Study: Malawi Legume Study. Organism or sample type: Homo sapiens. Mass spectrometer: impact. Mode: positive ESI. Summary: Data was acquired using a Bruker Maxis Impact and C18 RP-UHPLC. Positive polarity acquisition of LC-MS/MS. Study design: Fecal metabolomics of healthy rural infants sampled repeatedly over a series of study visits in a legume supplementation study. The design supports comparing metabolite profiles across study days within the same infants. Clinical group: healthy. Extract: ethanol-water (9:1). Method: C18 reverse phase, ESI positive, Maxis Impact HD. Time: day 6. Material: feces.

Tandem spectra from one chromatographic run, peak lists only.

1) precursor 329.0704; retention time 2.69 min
dominant: 329.071
minor: 229.038 / 312.073
trace: 120.009 / 164.994 / 177.059 / 212.007 / 221.016 / 229.151 / 237.024 / 285.065 / 288.971 / 294.926 / 294.983 / 298.080 / 299.231 / 327.029 / 327.091

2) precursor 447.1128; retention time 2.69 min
dominant: 329.069
major: 229.037
minor: 211.030 / 230.042
trace: 169.015 / 182.995 / 193.015 / 201.123 / 202.080 / 247.063 / 255.039 / 267.055 / 311.057 / 314.168 / 325.133 / 330.073 / 347.061 / 376.207

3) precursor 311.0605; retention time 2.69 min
dominant: 229.040
major: 211.024
minor: 119.084 / 120.082 / 131.018 / 146.997 / 153.038 / 169.020 / 181.022 / 187.022 / 188.048 / 190.967 / 193.015 / 210.115 / 239.026
trace: 165.001 / 201.087 / 284.169

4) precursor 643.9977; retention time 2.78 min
dominant: 602.055
major: 130.053 / 135.011 / 188.114 / 242.148 / 268.113 / 337.110 / 378.073 / 379.991 / 384.166 / 412.414 / 433.940 / 531.558 / 582.022 / 616.534 / 641.000 / 641.441 / 642.382

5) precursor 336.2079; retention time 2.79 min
dominant: 336.204
major: 132.101 / 137.051 / 150.972 / 175.011 / 193.016 / 202.127 / 206.103 / 232.046 / 276.179 / 287.843
minor: 120.056 / 151.064 / 155.085 / 210.105 / 262.197 / 281.186 / 290.144

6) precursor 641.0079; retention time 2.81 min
dominant: 641.003
major: 120.081 / 187.145 / 234.933 / 250.047 / 275.134 / 280.007 / 355.942 / 373.971 / 424.844 / 501.994 / 527.059 / 530.125 / 563.656 / 586.598 / 609.176 / 622.035 / 637.769

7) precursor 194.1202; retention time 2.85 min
dominant: 194.120
minor: 115.041 / 117.057 / 135.047
trace: 109.100 / 118.001 / 146.992 / 158.024 / 183.015 / 191.074

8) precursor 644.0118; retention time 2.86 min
dominant: 644.011
minor: 641.003
trace: 118.070 / 171.119 / 182.035 / 259.008 / 331.219 / 375.022 / 429.677 / 507.169 / 510.486 / 555.515 / 568.041 / 568.928 / 587.160 / 625.084 / 637.762 / 642.300

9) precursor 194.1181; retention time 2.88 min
dominant: 194.120
minor: 133.092 / 135.041 / 170.971
trace: 99.119 / 100.980 / 130.879 / 136.045 / 149.136 / 151.076 / 161.085 / 171.034 / 175.100 / 176.072 / 180.085

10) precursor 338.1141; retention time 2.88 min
dominant: 338.109
minor: 86.086 / 138.094 / 141.093 / 168.115 / 176.075 / 190.960 / 194.056 / 204.035 / 241.032 / 260.159 / 262.030 / 276.122 / 277.053 / 283.950 / 286.932 / 305.123 / 334.858

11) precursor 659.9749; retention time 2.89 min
dominant: 657.368
major: 658.365
trace: 247.042 / 339.148 / 357.149 / 406.985 / 414.507 / 450.969 / 468.834 / 477.089 / 484.916 / 511.005 / 529.321 / 540.977 / 577.489 / 591.786 / 592.090 / 625.512

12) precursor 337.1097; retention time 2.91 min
dominant: 337.105
minor: 182.082
trace: 120.082 / 128.068 / 144.078 / 145.064 / 147.094 / 164.072 / 166.082 / 167.995 / 176.119 / 231.056 / 257.294 / 276.102 / 311.141 / 314.758 / 335.152 / 335.194
